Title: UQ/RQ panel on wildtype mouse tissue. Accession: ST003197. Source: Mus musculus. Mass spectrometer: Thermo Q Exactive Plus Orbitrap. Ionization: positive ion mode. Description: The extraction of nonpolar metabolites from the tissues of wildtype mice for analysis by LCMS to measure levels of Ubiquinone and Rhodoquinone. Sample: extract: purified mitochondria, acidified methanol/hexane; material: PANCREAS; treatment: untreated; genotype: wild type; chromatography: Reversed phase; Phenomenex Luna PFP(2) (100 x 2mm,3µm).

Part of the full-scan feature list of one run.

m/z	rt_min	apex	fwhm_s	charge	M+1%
892.453	3.68	2.7e4	10	-	-
879.558	3.69	2.4e4	4	-	-
822.541	3.70	2.5e4	11	-	-
865.565	3.71	3.2e4	47	-	-
897.477	3.73	2.6e4	6	-	-
816.692	3.74	5.0e4	7	-	-
749.594	3.75	4.4e4	11	-	-
907.523	3.75	3.6e4	13	-	-
907.599	3.75	3.3e4	7	-	-
903.589	3.78	5.5e4	53	-	-
877.562	3.79	6.7e4	66	1	74
865.570	3.79	2.5e4	6	-	-
803.639	3.80	2.4e4	22	-	-
907.630	3.81	4.3e4	4	-	-
890.619	3.81	3.4e4	4	-	-
844.617	3.82	3.9e4	55	-	-
863.542	3.83	4.6e4	13	-	-
631.558	3.83	2.7e4	66	-	-
854.581	3.83	2.4e4	7	-	-
879.529	3.83	2.3e4	5	-	-
836.284	3.84	3.7e4	42	1	49
834.242	3.84	2.5e4	19	-	-
600.511	3.85	5.6e4	61	-	-
886.549	3.86	4.8e4	64	-	-
846.595	3.86	2.3e4	7	-	-
890.603	3.87	4.3e4	5	-	-
836.214	3.87	4.1e4	58	-	-
626.523	3.88	7.3e4	81	-	-
655.566	3.88	5.9e4	69	-	-
708.497	3.88	3.5e4	28	-	-
912.571	3.88	2.5e4	5	-	-
885.549	3.89	8.3e4	86	-	-
779.565	3.89	4.4e4	4	-	-
857.577	3.90	3.6e4	6	-	-
800.563	3.91	6.5e4	6	-	-
799.544	3.91	4.2e4	8	-	-
760.294	3.92	8.2e4	9	-	-
762.889	3.92	7.5e4	6	-	-
858.727	3.92	7.5e4	11	-	-
884.542	3.92	4.3e4	14	-	-
801.682	3.92	3.9e4	4	-	-
866.675	3.93	8.4e4	9	-	-
842.661	3.93	8.2e4	8	-	-
742.568	3.93	7.0e4	5	-	-
940.770	3.93	6.8e4	7	1	53
898.734	3.93	6.3e4	11	1	68
880.506	3.93	6.3e4	6	1	71
760.215	3.93	6.1e4	210	-	-
896.705	3.93	6.0e4	6	-	-
734.842	3.93	5.7e4	9	-	-
740.542	3.93	5.1e4	14	1	53
894.687	3.93	5.1e4	9	-	-
872.713	3.93	5.1e4	10	-	-
734.299	3.93	5.1e4	11	-	-
948.732	3.93	5.0e4	18	1	73
805.558	3.93	4.9e4	11	-	-
825.623	3.93	4.9e4	7	-	-
821.620	3.93	4.6e4	11	-	-
915.757	3.93	4.2e4	11	-	-
644.498	3.93	4.2e4	5	-	-
951.759	3.93	3.4e4	11	-	-
601.521	3.93	2.9e4	55	-	-
789.313	3.94	7.7e4	9	-	-
862.650	3.94	7.6e4	9	-	-
914.766	3.94	7.4e4	12	-	-
976.778	3.94	7.3e4	11	1	57
706.539	3.94	4.6e4	7	1	53
734.779	3.94	4.5e4	6	-	-
867.666	3.94	3.7e4	12	-	-
783.421	3.94	3.0e4	4	-	-
822.627	3.95	6.3e4	13	1	56
600.501	3.95	5.2e4	3	-	-
859.732	3.95	4.8e4	9	-	-
950.756	3.96	7.0e4	13	-	-
881.495	3.96	5.0e4	4	-	-
912.747	3.96	4.4e4	12	1	81
860.532	3.97	7.5e4	4	-	-
750.540	3.97	6.9e4	14	-	-
725.527	3.97	3.7e4	17	-	-
929.767	3.97	3.3e4	8	-	-
705.552	3.97	2.8e4	8	-	-
890.593	3.98	3.3e4	7	-	-
820.624	3.99	7.6e4	14	-	-
842.571	3.99	5.7e4	9	-	-
928.592	3.99	3.8e4	6	-	-
918.689	3.99	2.8e4	16	-	-
801.684	3.99	2.8e4	2	-	-
626.524	4.00	5.8e4	6	-	-
752.074	4.00	3.3e4	3	-	-
777.563	4.01	7.1e4	7	-	-
854.573	4.01	3.6e4	9	-	-
704.554	4.02	6.0e4	19	-	-
779.580	4.02	5.8e4	16	-	-
606.555	4.02	3.9e4	5	-	-
800.625	4.02	3.6e4	5	-	-
700.543	4.02	2.8e4	3	-	-
724.530	4.03	5.7e4	22	-	-
726.541	4.05	2.9e4	14	1	41
855.586	4.05	2.6e4	7	-	-
684.551	4.05	2.4e4	5	-	-
